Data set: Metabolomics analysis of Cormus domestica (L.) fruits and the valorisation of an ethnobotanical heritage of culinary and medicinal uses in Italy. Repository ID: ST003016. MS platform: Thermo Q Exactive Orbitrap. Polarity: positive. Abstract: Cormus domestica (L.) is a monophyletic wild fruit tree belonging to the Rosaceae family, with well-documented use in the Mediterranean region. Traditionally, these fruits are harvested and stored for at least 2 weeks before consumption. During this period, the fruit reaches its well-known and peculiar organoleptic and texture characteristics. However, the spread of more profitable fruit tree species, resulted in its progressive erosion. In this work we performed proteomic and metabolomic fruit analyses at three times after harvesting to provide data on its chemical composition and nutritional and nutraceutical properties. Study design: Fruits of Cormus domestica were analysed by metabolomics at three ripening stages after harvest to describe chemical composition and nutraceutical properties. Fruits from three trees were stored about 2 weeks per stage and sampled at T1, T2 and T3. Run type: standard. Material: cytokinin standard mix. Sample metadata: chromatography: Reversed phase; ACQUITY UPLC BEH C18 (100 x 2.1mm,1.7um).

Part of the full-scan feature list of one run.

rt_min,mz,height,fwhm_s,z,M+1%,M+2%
6.55,218.175,3.5e5,5,-,-,-
6.56,141.958,2.7e6,4,-,-,-
6.56,125.986,2.7e6,3,-,-,-
6.56,243.156,4.6e5,5,-,-,-
6.57,143.034,7.5e5,4,-,-,-
6.58,162.950,3.9e5,407,-,-,-
6.58,287.162,3.9e5,3,-,-,-
6.58,247.169,2.8e5,3,-,-,-
6.59,178.159,3.7e5,4,-,-,-
6.60,249.146,4.7e5,6,-,-,-
6.60,187.126,4.2e5,9,-,-,-
6.60,144.138,9.6e5,5,-,-,-
6.60,201.148,5.6e5,6,-,-,-
6.61,253.141,9.5e5,6,-,-,-
6.61,418.783,3.5e5,2,2,44,-
6.61,285.131,2.7e5,6,-,-,-
6.63,327.178,1.4e6,4,1,17,-
6.63,299.146,4.8e5,3,-,-,-
6.63,274.201,2.8e5,6,-,-,-
6.64,251.125,1.2e6,6,1,14,-
6.65,353.145,1.9e6,3,1,29,-
6.65,143.034,7.0e5,6,-,-,-
6.65,279.120,5.5e5,4,-,-,-
6.65,277.128,7.4e5,3,-,-,-
6.66,246.170,3.0e5,6,-,-,-
6.66,322.186,3.2e5,3,-,-,-
6.67,269.136,5.3e5,7,-,-,-
6.67,291.157,4.6e5,4,-,-,-
6.67,197.115,1.9e6,4,1,11,-
6.67,469.277,8.6e5,3,1,23,-
6.67,109.065,6.4e5,13,-,-,-
6.67,175.133,3.2e5,3,-,-,-
6.68,173.094,3.9e5,3,-,-,-
6.68,216.196,3.9e5,4,-,-,-
6.68,207.135,1.6e6,3,1,12,-
6.68,167.143,7.6e5,3,-,-,-
6.69,185.154,8.2e5,4,-,-,-
6.69,198.149,2.9e5,3,-,-,-
6.70,149.023,3.9e5,12,-,-,-
6.73,183.099,3.3e5,5,-,-,-
6.73,309.227,6.6e5,8,-,-,-
6.74,331.209,1.8e6,7,1,18,-
6.75,143.034,6.7e5,3,-,-,-
6.75,279.157,1.1e6,4,1,15,-
6.76,145.049,2.7e6,5,-,-,-
6.77,141.959,2.7e6,2,-,-,-
6.77,241.141,6.5e5,5,-,-,-
6.79,167.143,1.0e6,3,-,-,-
6.79,143.034,7.0e5,8,-,-,-
6.79,293.172,5.5e5,15,-,-,-
6.79,230.211,3.0e5,3,-,-,-
6.79,207.135,2.5e6,3,1,12,-
6.79,211.130,4.5e5,4,-,-,-
6.80,185.154,1.0e6,4,-,-,-
6.81,345.154,7.7e5,3,-,-,-
6.81,155.107,2.4e6,5,1,12,-
6.81,277.141,1.4e6,4,1,18,-
6.81,383.110,7.9e5,3,-,-,-
6.81,362.181,6.4e5,3,-,-,-
6.81,137.096,5.9e5,7,-,-,-
6.81,269.099,4.6e5,4,-,-,-
6.82,173.117,4.8e5,6,-,-,-
6.83,236.168,1.2e6,45,-,-,-
6.83,184.133,9.2e5,4,-,-,-
6.83,295.152,8.3e5,4,-,-,-
6.83,149.023,3.6e5,5,-,-,-
6.83,206.115,8.2e5,3,-,-,-
6.83,289.177,5.0e5,3,-,-,-
6.83,267.195,4.1e5,4,-,-,-
6.85,141.958,2.7e6,4,-,-,-
6.85,475.325,3.5e5,2,-,-,-
6.86,255.120,3.6e5,11,-,-,-
6.86,145.049,2.7e6,2,-,-,-
6.86,288.105,3.5e5,3,-,-,-
6.87,219.047,4.2e5,4,-,-,-
6.87,241.104,4.7e5,5,-,-,-
6.88,315.178,9.6e5,6,1,18,-
6.88,331.217,8.8e5,4,1,30,-
6.88,241.029,6.4e5,5,-,-,-
6.88,299.110,4.3e5,6,-,-,-
6.89,221.115,1.2e6,4,-,-,-
6.89,213.148,3.7e5,5,-,-,-
6.89,212.107,2.8e5,3,-,-,-
6.91,299.146,5.8e5,4,-,-,-
6.91,149.023,3.6e5,5,-,-,-
6.91,263.162,9.2e5,3,1,15,-
6.92,223.169,7.2e5,4,-,-,-
6.92,143.034,6.3e5,3,-,-,-
6.93,179.104,4.8e5,4,-,-,-
6.95,181.122,8.3e5,4,-,-,-
6.95,203.104,4.6e5,3,-,-,-
6.95,127.075,3.6e5,17,-,-,-
6.95,277.141,1.5e6,4,1,17,-
6.96,143.034,6.9e5,3,-,-,-
6.97,216.159,4.5e5,3,-,-,-
6.98,238.141,3.4e5,3,-,-,-
6.98,264.232,3.3e5,3,-,-,-
7.00,193.119,7.5e5,6,-,-,-
7.00,274.201,4.1e5,4,-,-,-
7.01,253.141,1.1e6,5,1,14,-
7.01,143.034,7.2e5,6,-,-,-
7.01,302.232,3.8e5,3,-,-,-
7.01,225.109,1.2e6,4,-,-,-
7.01,279.157,1.1e6,5,1,18,-
7.01,231.159,3.6e5,3,-,-,-
7.02,191.104,6.5e5,4,-,-,-
7.03,285.167,2.8e5,14,-,-,-
7.04,248.185,5.7e5,4,-,-,-
7.04,245.098,3.7e5,3,-,-,-
7.05,74.060,9.1e5,236,-,-,-
7.05,135.023,4.2e5,317,-,-,-
7.05,234.170,1.6e6,4,-,-,-
7.05,145.122,1.3e6,3,-,-,-
7.05,431.261,9.7e5,2,1,26,-
7.05,266.196,8.8e5,4,-,-,-
7.05,273.118,8.3e5,3,-,-,-
7.05,149.081,5.3e5,3,-,-,-
7.05,97.101,3.8e5,29,-,-,-
7.05,329.157,3.6e5,5,-,-,-
7.05,252.180,2.7e5,2,-,-,-
7.06,162.992,1.5e6,13,-,-,-
7.06,236.185,1.5e6,4,1,12,-
7.06,280.212,9.2e5,4,-,-,-
7.06,313.062,9.0e5,3,-,-,-
7.06,237.146,8.7e5,5,-,-,-
7.06,305.068,8.1e5,3,-,-,-
7.06,163.133,7.0e5,4,-,-,-
7.06,261.146,5.5e5,6,-,-,-
7.06,307.068,5.5e5,2,-,-,-
7.06,315.059,5.5e5,3,-,-,-
7.06,317.058,3.4e5,2,-,-,-
7.06,255.073,2.8e5,5,-,-,-
7.06,126.981,2.4e6,278,-,-,-
7.06,233.091,1.8e6,6,-,-,-
7.06,98.984,1.6e6,7,-,-,-
7.07,155.047,5.0e5,5,-,-,-
7.07,211.109,1.1e6,4,-,-,-
7.08,127.075,3.8e5,29,-,-,-
7.08,143.107,8.0e5,5,-,-,-
7.08,219.135,3.8e5,4,-,-,-
7.08,149.023,3.6e5,14,-,-,-
7.10,177.088,1.5e6,3,-,-,-
7.10,143.033,6.4e5,3,-,-,-
7.11,233.115,5.8e5,4,-,-,-
7.11,305.172,3.7e5,4,-,-,-
7.12,321.167,2.7e5,6,-,-,-
7.15,145.049,2.7e6,5,-,-,-
7.16,236.071,2.5e6,4,1,10,-
7.16,143.034,6.1e5,4,-,-,-
7.16,265.177,4.1e5,5,-,-,-
7.18,217.120,5.7e5,3,-,-,-
7.20,211.130,6.5e5,9,-,-,-
7.21,315.178,6.0e5,4,-,-,-
7.21,279.157,2.6e6,4,1,15,-
7.22,123.080,1.6e6,4,-,-,-
7.22,239.164,1.2e6,4,1,18,-
7.22,221.154,5.2e5,6,-,-,-
7.22,302.233,3.9e5,3,-,-,-
7.22,178.159,3.5e5,4,-,-,-
7.23,300.217,3.6e5,3,-,-,-
7.23,277.141,1.5e6,4,1,15,-
7.24,247.091,6.1e5,3,-,-,-
7.24,220.154,4.7e5,3,-,-,-
7.24,145.049,2.6e6,4,-,-,-
7.24,125.096,1.3e6,4,-,-,-
7.24,185.117,7.2e5,3,-,-,-
7.25,141.959,2.7e6,2,-,-,-
7.25,269.136,5.0e5,5,-,-,-
7.27,257.151,3.7e5,3,-,-,-
7.27,235.169,6.6e5,4,-,-,-
7.27,141.127,2.8e5,5,-,-,-
7.28,169.159,3.5e5,4,-,-,-
7.29,209.151,1.2e6,3,-,-,-
7.29,143.034,6.1e5,8,-,-,-
7.29,151.148,5.6e5,4,-,-,-
7.30,166.120,3.0e5,4,-,-,-
7.31,144.138,1.6e6,4,-,-,-
7.32,201.148,4.8e5,6,-,-,-
7.33,257.115,3.3e5,5,-,-,-
7.33,187.133,1.6e6,5,1,11,-
7.33,186.149,3.4e5,5,-,-,-
7.35,133.101,4.5e5,8,-,-,-
7.35,214.216,6.8e5,3,-,-,-
7.35,230.175,3.7e5,3,-,-,-
7.35,212.164,3.0e5,3,-,-,-
7.36,215.164,4.3e5,7,-,-,-
7.36,252.157,3.4e5,3,-,-,-
7.37,255.156,9.0e5,5,-,-,-
7.38,145.049,2.5e6,2,-,-,-
7.39,283.282,1.0e6,10,-,-,-
7.39,200.093,6.1e5,3,-,-,-
7.40,307.152,3.9e5,6,-,-,-
7.42,145.049,2.5e6,7,-,-,-
7.42,384.295,2.8e5,7,-,-,-
7.43,367.269,3.7e5,7,-,-,-
7.43,226.113,3.4e5,5,-,-,-
7.44,389.251,1.4e6,7,1,19,-
7.44,143.034,6.3e5,14,-,-,-
7.45,173.154,5.0e5,3,-,-,-
7.45,208.191,3.6e5,3,-,-,-
7.45,192.138,1.6e6,3,1,11,-
7.45,115.112,9.4e5,3,-,-,-
7.45,229.120,4.8e5,3,-,-,-
7.45,214.120,4.7e5,3,-,-,-
7.45,263.125,3.3e5,5,-,-,-
7.46,236.222,1.4e6,3,-,-,-
7.46,323.183,4.6e5,6,-,-,-
7.46,192.174,4.3e5,4,-,-,-
7.46,275.117,3.6e5,3,-,-,-
7.47,179.104,2.3e6,3,1,9,-
7.47,139.112,1.4e6,4,-,-,-
7.47,157.122,1.2e6,4,-,-,-
7.47,163.112,6.2e5,3,-,-,-
7.47,246.170,3.8e5,3,-,-,-
7.48,261.110,4.8e5,4,-,-,-
7.48,399.178,3.0e5,4,-,-,-
7.49,293.136,6.6e5,4,-,-,-
7.49,245.151,4.5e5,3,-,-,-
7.49,149.023,8.4e5,5,-,-,-
7.49,245.078,7.1e5,3,-,-,-
7.50,295.152,9.1e5,4,-,-,-
7.50,238.177,3.6e5,3,-,-,-
7.51,259.154,4.1e5,3,-,-,-
7.51,255.156,1.8e6,5,1,15,-
7.51,281.136,1.1e6,4,1,16,-
7.51,269.136,6.1e5,5,-,-,-
7.52,221.151,1.1e6,3,-,-,-
7.52,199.169,9.9e5,4,-,-,-
7.54,162.992,1.4e6,30,-,-,-
7.54,201.148,5.2e5,5,-,-,-
7.56,241.141,2.5e6,4,1,11,-
7.56,172.133,5.4e5,5,-,-,-
7.56,187.133,9.0e5,5,-,-,-
7.57,199.130,1.7e6,5,1,10,-
7.57,143.034,5.6e5,2,-,-,-
7.57,191.104,3.4e5,4,-,-,-
7.58,263.162,1.3e6,4,1,15,-
7.58,268.154,4.9e5,3,-,-,-
7.58,373.219,3.9e5,5,-,-,-
7.58,181.049,9.6e5,3,-,-,-
7.58,241.177,8.1e5,3,-,-,-
7.58,211.130,5.0e5,6,-,-,-
7.58,261.052,2.8e5,3,-,-,-
7.59,163.039,1.1e6,4,-,-,-
7.60,265.141,1.3e6,4,1,15,-
7.60,263.068,4.5e5,3,-,-,-
7.60,225.148,4.3e5,4,-,-,-
7.61,145.049,2.6e6,8,-,-,-
7.62,173.165,1.4e6,3,-,-,-
7.62,195.147,2.9e5,3,-,-,-
7.62,197.114,5.0e5,4,-,-,-
7.63,172.169,1.4e6,3,1,11,-
7.63,289.177,4.2e5,3,-,-,-
7.64,395.167,2.4e6,3,1,17,-
7.64,194.151,3.5e5,3,-,-,-
7.64,139.054,1.5e6,300,-,-,-
7.66,245.175,3.2e5,3,-,-,-
7.66,275.162,5.5e5,7,-,-,-
7.67,309.131,3.1e5,4,-,-,-
7.70,257.172,4.7e5,3,-,-,-
7.70,151.148,2.9e5,4,-,-,-
7.71,237.146,1.4e6,4,-,-,-
7.71,149.018,2.8e5,17,-,-,-
7.72,143.033,5.7e5,3,-,-,-
7.72,229.180,2.8e5,7,-,-,-
7.73,313.162,6.2e5,3,-,-,-
7.73,149.023,5.0e5,3,-,-,-
7.73,331.151,4.7e5,2,-,-,-
7.73,186.221,9.6e5,3,-,-,-
7.75,145.049,2.7e6,7,-,-,-
7.75,165.076,1.8e6,358,-,-,-
7.75,233.151,1.5e6,3,1,14,-
7.75,263.162,9.3e5,4,-,-,-
7.75,193.159,5.8e5,3,-,-,-
7.76,143.034,5.9e5,5,-,-,-
7.76,267.157,5.7e5,4,-,-,-
7.76,127.075,3.5e5,25,-,-,-
7.76,207.135,3.2e5,5,-,-,-
7.77,219.135,3.4e5,4,-,-,-
7.77,149.023,5.2e5,9,-,-,-
7.77,315.157,4.5e5,3,-,-,-
7.78,145.049,2.4e6,2,-,-,-
7.78,247.130,6.5e5,3,-,-,-
7.78,237.185,5.4e5,4,-,-,-
7.78,241.141,2.1e6,4,1,14,15
7.78,261.146,7.8e5,7,-,-,-
7.78,195.174,4.4e5,3,-,-,-
7.78,221.115,4.0e5,5,-,-,-
7.78,193.119,3.8e5,4,-,-,-
7.78,310.201,2.8e5,2,-,-,-
7.79,223.169,2.0e6,3,1,15,-
7.79,162.991,1.4e6,2,-,-,-
7.79,205.159,7.8e5,4,-,-,-
7.79,177.164,5.0e5,3,-,-,-
7.81,245.151,9.3e5,3,-,-,-
7.82,539.210,2.3e6,3,1,28,-
7.82,325.162,2.8e5,4,-,-,-
7.82,162.992,1.3e6,3,-,-,-
7.82,277.177,9.9e5,5,1,19,-
7.83,255.195,4.8e5,4,-,-,-
7.83,207.174,4.6e5,6,-,-,-
7.83,172.206,8.0e5,3,-,-,-
7.83,197.165,6.1e5,3,-,-,-
7.83,247.167,4.3e5,3,-,-,-
7.84,252.157,2.9e5,3,-,-,-
7.85,277.141,1.8e6,4,1,15,-
7.85,255.159,1.3e6,4,1,15,-
7.85,272.185,4.6e5,3,-,-,-
7.85,162.991,1.3e6,2,-,-,-
7.85,229.068,3.1e5,10,-,-,-
7.85,149.018,2.9e5,5,-,-,-
7.86,273.110,3.8e5,3,-,-,-
7.86,301.104,3.5e5,4,-,-,-
7.86,179.107,2.7e5,6,-,-,-
7.86,278.028,2.4e6,3,1,13,8
7.86,256.046,1.8e6,3,1,10,-
7.86,172.169,5.8e5,4,-,-,-
7.86,329.078,3.8e5,3,-,-,-
7.86,279.193,2.9e5,4,-,-,-
7.87,183.138,4.8e5,5,-,-,-
7.87,307.096,4.0e5,4,-,-,-
7.87,283.152,3.0e5,15,-,-,-
7.87,321.144,3.4e5,3,-,-,-
7.89,231.159,4.0e5,5,-,-,-
7.92,244.191,2.0e6,3,1,15,-
7.92,226.180,1.3e6,3,1,15,-
7.92,289.177,6.0e5,3,-,-,-
7.92,127.979,2.2e6,236,-,-,-
7.92,266.173,2.0e6,3,1,15,-
7.92,149.023,4.4e5,2,-,-,-
7.92,139.988,3.3e5,139,-,-,-
7.92,110.009,3.2e5,190,-,-,-
7.93,162.991,1.5e6,4,-,-,-
7.93,187.180,9.2e5,3,-,-,-
7.93,299.212,4.9e5,3,-,-,-
7.93,152.951,3.4e5,221,-,-,-
7.93,298.204,5.5e5,3,-,-,-
7.93,298.126,4.4e5,3,-,-,-
7.94,297.196,1.2e6,4,-,-,-
7.94,209.162,3.7e5,3,-,-,-
7.96,249.185,1.4e6,3,1,19,-
7.96,162.991,1.3e6,2,-,-,-
7.96,271.167,1.0e6,3,1,17,-
7.96,240.051,1.5e6,3,1,12,-
7.96,183.988,5.2e5,3,-,-,-
7.97,190.979,4.6e5,146,-,-,-
7.98,266.152,9.5e5,4,-,-,-
7.98,269.172,5.2e5,3,-,-,-
7.98,229.180,4.1e5,6,-,-,-
7.98,165.127,1.4e6,3,-,-,-
7.98,228.232,9.3e5,3,-,-,-
7.98,298.178,5.2e5,4,1,30,-
7.99,145.049,2.4e6,16,-,-,-
7.99,247.130,9.4e5,4,-,-,-
7.99,187.109,5.4e5,3,-,-,-
7.99,273.146,2.8e5,4,-,-,-
7.99,338.167,8.4e5,3,-,-,-
7.99,315.178,4.8e5,5,-,-,-
7.99,352.182,3.4e5,3,-,-,-
8.00,209.154,4.1e5,5,-,-,-
8.00,249.146,8.4e5,4,-,-,-
8.00,211.169,3.7e5,8,-,-,-
8.00,107.960,3.2e5,204,-,-,-
8.01,162.991,1.4e6,4,-,-,-
8.01,143.034,6.2e5,32,-,-,-
8.01,149.023,4.4e5,6,-,-,-
8.01,442.337,4.0e5,6,-,-,-
8.01,233.151,3.6e5,4,-,-,-
8.01,425.311,3.1e5,5,-,-,-
8.01,447.293,1.4e6,6,1,23,-
8.01,127.075,3.5e5,8,-,-,-
8.03,235.167,5.7e5,3,-,-,-
8.03,105.963,4.9e5,265,-,-,-
8.03,225.196,4.7e5,4,-,-,-
8.03,213.185,4.6e5,4,-,-,-
8.03,295.188,4.6e5,4,-,-,-
8.04,264.078,2.8e5,2,-,-,-
8.05,162.991,1.3e6,2,-,-,-
8.05,198.185,9.7e5,3,-,-,-
8.05,149.023,4.7e5,2,-,-,-
8.05,220.167,3.2e5,3,-,-,-
8.07,225.146,6.6e5,5,-,-,-
8.07,210.185,3.2e5,3,-,-,-
8.07,453.173,2.8e5,2,-,-,-
8.07,223.169,1.4e6,3,1,14,-
8.08,177.164,3.0e5,3,-,-,-
8.10,217.143,2.6e6,4,1,12,-
8.10,247.167,2.1e6,4,1,14,-
8.10,207.174,8.9e5,5,-,-,-
8.10,225.185,6.5e5,4,-,-,-
8.10,234.170,4.1e5,3,-,-,-
8.11,145.049,2.4e6,8,-,-,-
8.11,239.164,1.1e6,3,1,18,-
8.11,205.159,8.3e5,3,-,-,-
8.12,245.151,2.2e6,5,1,17,-
8.12,261.146,2.1e6,3,1,14,-
8.12,221.154,6.5e5,4,-,-,-
8.12,115.039,5.2e5,6,-,-,-
8.12,271.167,3.7e5,3,-,-,-
8.12,174.988,2.9e5,113,-,-,-
